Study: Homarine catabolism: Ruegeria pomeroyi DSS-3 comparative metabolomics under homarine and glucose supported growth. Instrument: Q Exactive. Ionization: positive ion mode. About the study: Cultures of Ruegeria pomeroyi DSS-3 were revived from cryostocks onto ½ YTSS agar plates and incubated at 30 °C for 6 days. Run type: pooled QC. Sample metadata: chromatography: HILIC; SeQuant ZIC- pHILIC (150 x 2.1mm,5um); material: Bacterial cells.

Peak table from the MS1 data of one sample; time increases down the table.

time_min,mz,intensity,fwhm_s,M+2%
24.80,149.0597,2.3e4,10,-
24.80,199.0535,2.2e4,12,-
24.80,91.0422,1.9e4,13,-
24.82,261.9462,4.4e4,17,-
24.82,202.0856,3.8e4,15,-
24.82,243.0314,3.7e4,48,-
24.82,226.0533,2.0e4,8,-
24.83,194.0847,7.0e4,123,-
24.83,198.0080,5.5e4,10,-
24.83,136.0456,4.8e4,23,-
24.83,203.9558,4.5e4,40,-
24.83,127.0744,2.6e4,6,-
24.83,311.9661,2.5e4,9,-
24.83,108.0448,2.2e4,6,-
24.83,98.0799,2.2e4,10,-
24.85,83.0152,5.4e4,9,-
24.85,165.0510,5.2e4,59,-
24.85,155.1067,3.8e4,10,-
24.85,183.0737,2.7e4,9,-
24.85,103.5515,2.4e4,9,-
24.85,345.9419,2.1e4,13,-
24.85,153.0660,1.9e4,12,-
24.87,151.0715,2.7e4,14,-
24.87,244.1907,2.5e4,16,-
24.87,183.0616,1.9e4,5,-
24.88,137.0711,2.6e4,5,-
24.88,123.0666,2.3e4,6,-
24.88,92.0712,2.2e4,5,-
24.90,120.9725,9.3e4,23,-
24.90,136.1122,2.7e4,9,-
24.90,140.0044,2.2e4,4,-
24.90,223.0582,1.9e4,8,-
24.90,174.0010,1.9e4,5,-
24.91,142.0545,1.1e5,115,-
24.91,94.5473,3.6e4,4,-
24.91,83.5365,3.1e4,14,-
24.91,236.9532,2.9e4,9,-
24.91,123.7889,1.7e4,5,-
24.93,120.0238,1.0e5,8,-
24.93,143.0303,7.5e4,87,-
24.93,137.0502,6.4e4,94,-
24.93,139.0503,2.8e4,20,-
24.94,220.9197,6.1e4,5,-
24.94,85.0515,4.3e4,11,-
24.94,124.0375,3.5e4,15,-
24.94,150.0268,2.7e4,11,-
